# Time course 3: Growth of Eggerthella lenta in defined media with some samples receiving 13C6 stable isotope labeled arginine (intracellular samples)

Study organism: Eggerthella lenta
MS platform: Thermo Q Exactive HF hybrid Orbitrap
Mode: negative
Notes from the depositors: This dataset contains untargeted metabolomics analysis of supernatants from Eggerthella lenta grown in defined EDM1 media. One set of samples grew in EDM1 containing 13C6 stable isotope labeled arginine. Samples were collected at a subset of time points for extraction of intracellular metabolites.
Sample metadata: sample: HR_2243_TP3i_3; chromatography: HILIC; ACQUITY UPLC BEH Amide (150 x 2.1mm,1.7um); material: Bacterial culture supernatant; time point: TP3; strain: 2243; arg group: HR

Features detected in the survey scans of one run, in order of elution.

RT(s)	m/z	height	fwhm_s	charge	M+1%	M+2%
102	160.842	1.7e5	34	-	-	-
102	189.113	4.5e4	6	-	-	-
102	197.049	4.0e4	11	-	-	-
102	185.947	2.9e4	52	-	-	-
102	264.946	2.3e4	8	-	-	-
102	198.114	1.6e4	7	-	-	-
102	181.018	1.5e4	11	-	-	-
102	94.981	1.5e4	29	-	-	-
103	121.030	2.0e5	5	1	7	-
103	188.942	5.1e4	43	-	-	-
103	159.887	4.4e4	55	-	-	-
103	199.887	4.0e4	35	-	-	-
103	325.862	3.2e4	34	-	-	-
103	190.889	2.4e4	36	-	-	-
103	357.881	2.1e4	10	-	-	-
103	360.881	1.9e4	40	-	-	-
103	364.874	1.8e4	36	-	-	-
103	102.934	1.7e4	5	-	-	-
103	335.862	1.7e4	24	-	-	-
103	131.083	1.6e4	20	-	-	-
103	337.862	1.6e4	32	-	-	-
103	187.061	1.6e4	11	-	-	-
103	327.860	1.5e4	30	-	-	-
104	98.949	5.5e4	37	-	-	-
104	339.839	5.2e4	37	-	-	-
104	232.000	2.6e4	15	-	-	-
104	355.850	2.2e4	31	-	-	-
104	340.837	2.1e4	12	-	-	-
104	188.888	2.0e4	8	-	-	-
104	171.066	2.0e4	11	-	-	-
104	138.907	1.9e4	26	-	-	-
104	229.973	1.5e4	12	-	-	-
105	170.871	3.9e4	36	-	-	-
105	146.907	2.6e4	8	-	-	-
105	131.045	1.6e4	9	-	-	-
105	172.098	2.1e5	4	-	-	-
106	200.031	3.7e4	4	-	-	-
106	138.033	2.7e4	4	-	-	-
106	234.934	1.5e4	8	-	-	-
106	119.947	1.5e4	15	-	-	-
107	388.842	2.5e4	34	-	-	-
107	91.000	1.8e4	13	-	-	-
108	173.082	1.6e5	4	-	-	-
108	197.890	1.1e5	37	-	-	-
108	144.046	6.5e4	9	-	-	-
108	185.028	4.5e4	5	-	-	-
108	190.979	3.5e4	21	-	-	-
108	146.973	2.7e4	15	-	-	-
108	124.991	2.4e4	7	-	-	-
108	102.934	2.0e4	17	-	-	-
108	354.032	1.6e4	30	-	-	-
108	103.040	8.0e4	4	-	-	-
108	164.836	5.5e4	32	-	-	-
108	285.909	5.0e4	35	-	-	-
108	153.900	3.4e4	35	-	-	-
109	386.842	4.0e4	36	-	-	-
110	212.130	2.5e4	23	-	-	-
110	129.011	2.0e4	4	-	-	-
110	190.938	1.9e4	8	-	-	-
110	182.989	1.5e4	32	-	-	-
110	199.007	3.9e4	7	-	-	-
110	146.906	2.9e4	29	-	-	-
110	164.036	2.3e4	7	-	-	-
110	258.154	1.5e4	13	-	-	-
112	117.056	1.8e5	4	-	-	-
112	90.989	4.2e4	7	-	-	-
112	61.980	3.7e4	7	-	-	-
112	335.891	2.6e4	37	-	-	-
113	118.059	3.7e4	10	-	-	-
113	166.059	1.8e5	10	-	-	-
113	315.834	6.6e4	37	1	14	75
113	91.020	5.3e4	15	-	-	-
113	147.045	2.5e4	11	-	-	-
113	185.082	2.5e4	5	-	-	-
113	112.965	2.2e4	9	-	-	-
113	258.171	1.9e4	4	-	-	-
113	247.979	1.8e4	9	-	-	-
113	207.012	1.7e4	13	-	-	-
113	270.943	1.7e4	34	-	-	-
113	112.990	1.5e4	3	-	-	-
114	212.019	2.7e4	38	-	-	-
114	158.847	1.5e4	27	-	-	-
115	113.024	8.2e4	5	-	-	-
115	112.989	3.1e4	13	-	-	-
115	182.897	2.9e4	37	-	-	-
115	113.007	2.6e4	14	-	-	-
116	390.068	6.7e4	9	1	16	27
116	211.028	6.3e4	7	-	-	-
116	190.976	2.9e4	14	-	-	-
116	312.125	2.8e4	9	-	-	-
116	180.109	2.3e4	41	-	-	-
116	110.958	2.1e4	5	-	-	-
116	321.904	1.9e4	32	-	-	-
116	264.981	1.9e4	11	-	-	-
116	84.009	1.8e4	37	-	-	-
116	407.059	1.7e4	17	-	-	-
116	165.075	1.7e4	13	-	-	-
116	194.082	1.5e4	37	-	-	-
116	146.970	2.1e4	8	-	-	-
116	327.061	1.6e4	7	-	-	-
116	215.093	1.6e4	10	-	-	-
118	217.108	3.0e4	6	-	-	-
118	190.918	1.7e4	8	-	-	-
119	190.879	2.7e4	9	-	-	-
119	100.953	2.6e4	14	-	-	-
119	231.866	2.6e4	9	-	-	-
119	112.972	1.6e4	7	-	-	-
119	90.988	5.2e4	25	-	-	-
119	326.037	2.6e4	34	-	-	-
120	195.955	1.6e4	11	-	-	-
121	61.997	6.9e4	3	-	-	-
121	366.858	6.2e4	50	1	25	48
121	249.922	5.2e4	24	-	-	-
121	214.821	3.9e4	5	-	-	-
121	146.046	2.0e4	35	-	-	-
121	118.030	1.9e4	18	-	-	-
121	114.990	1.7e4	18	-	-	-
121	138.020	1.6e4	39	-	-	-
122	103.920	1.4e5	3	-	-	-
122	201.077	2.4e4	5	-	-	-
122	355.821	2.3e4	9	-	-	-
122	424.049	2.0e4	10	-	-	-
122	292.896	1.1e5	11	-	-	-
122	284.838	9.0e4	12	-	-	-
122	180.919	4.7e4	10	-	-	-
122	324.846	3.1e4	9	-	-	-
122	188.895	2.9e4	14	-	-	-
122	194.906	2.7e4	11	-	-	-
123	282.841	1.6e5	12	-	-	-
123	222.830	1.5e5	9	-	-	-
123	230.122	1.4e5	15	1	16	-
123	224.827	1.3e5	9	-	-	-
123	163.929	1.2e5	9	-	-	-
123	186.898	1.1e5	14	-	-	-
123	242.888	5.5e4	8	-	-	-
123	91.019	5.3e4	7	-	-	-
123	246.864	4.6e4	9	-	-	-
123	204.932	4.5e4	16	-	-	-
123	379.866	3.2e4	8	-	-	-
123	246.928	2.6e4	30	-	-	-
123	261.875	2.6e4	7	-	-	-
123	372.840	2.4e4	11	-	-	-
123	426.049	2.2e4	6	-	-	-
123	61.475	2.0e4	8	-	-	-
123	286.835	2.0e4	16	-	-	-
123	256.893	1.9e4	17	-	-	-
123	180.034	1.6e4	11	-	-	-
123	216.935	1.6e4	5	-	-	-
124	103.920	2.0e5	6	-	-	-
124	249.849	1.8e5	7	-	-	-
124	309.860	1.8e5	8	-	-	-
124	213.917	1.5e5	8	-	-	-
124	60.475	1.3e5	8	-	-	-
124	149.913	1.3e5	8	-	-	-
124	161.914	1.2e5	7	-	-	-
124	197.808	1.1e5	14	-	-	-
124	276.868	9.2e4	6	-	-	-
124	134.895	8.4e4	10	-	-	-
124	259.878	7.9e4	7	-	-	-
124	193.911	7.8e4	7	-	-	-
124	311.857	7.3e4	7	-	-	-
124	60.975	6.7e4	8	-	-	-
124	162.940	6.1e4	8	-	-	-
124	383.848	5.4e4	7	1	20	58
124	226.824	5.3e4	8	-	-	-
124	243.833	4.9e4	3	-	-	-
124	286.897	4.5e4	6	-	-	-
124	243.885	3.8e4	6	-	-	-
124	124.891	3.4e4	13	-	-	-
124	316.910	3.3e4	16	-	-	-
124	278.865	3.1e4	6	-	-	-
124	370.839	2.8e4	9	-	-	-
124	288.912	2.7e4	9	-	-	-
124	292.870	2.7e4	15	-	-	-
124	165.929	2.4e4	10	-	-	-
124	136.892	2.3e4	11	-	-	-
124	250.920	2.0e4	14	-	-	-
124	242.962	1.7e4	5	-	-	-
124	220.927	1.7e4	7	-	-	-
124	178.916	1.6e4	10	-	-	-
124	207.051	1.5e4	43	-	-	-
124	336.879	1.4e5	6	-	-	-
124	251.846	1.2e5	7	-	-	-
124	60.476	1.1e5	8	-	-	-
124	252.916	9.5e4	9	-	-	-
124	249.892	9.0e4	8	-	-	-
124	243.969	7.9e4	5	-	-	-
124	232.859	7.1e4	10	-	-	-
124	182.919	6.6e4	13	-	-	-
124	63.993	5.4e4	9	-	-	-
124	60.976	5.1e4	8	-	-	-
124	221.875	4.1e4	11	-	-	-
124	211.915	3.0e4	9	-	-	-
124	135.919	2.3e4	8	-	-	-
124	124.984	2.2e4	9	-	-	-
124	382.840	2.2e4	8	-	-	-
124	199.902	1.9e4	8	-	-	-
124	233.878	1.8e4	6	-	-	-
124	253.843	1.7e4	6	-	-	-
124	144.927	1.6e4	8	-	-	-
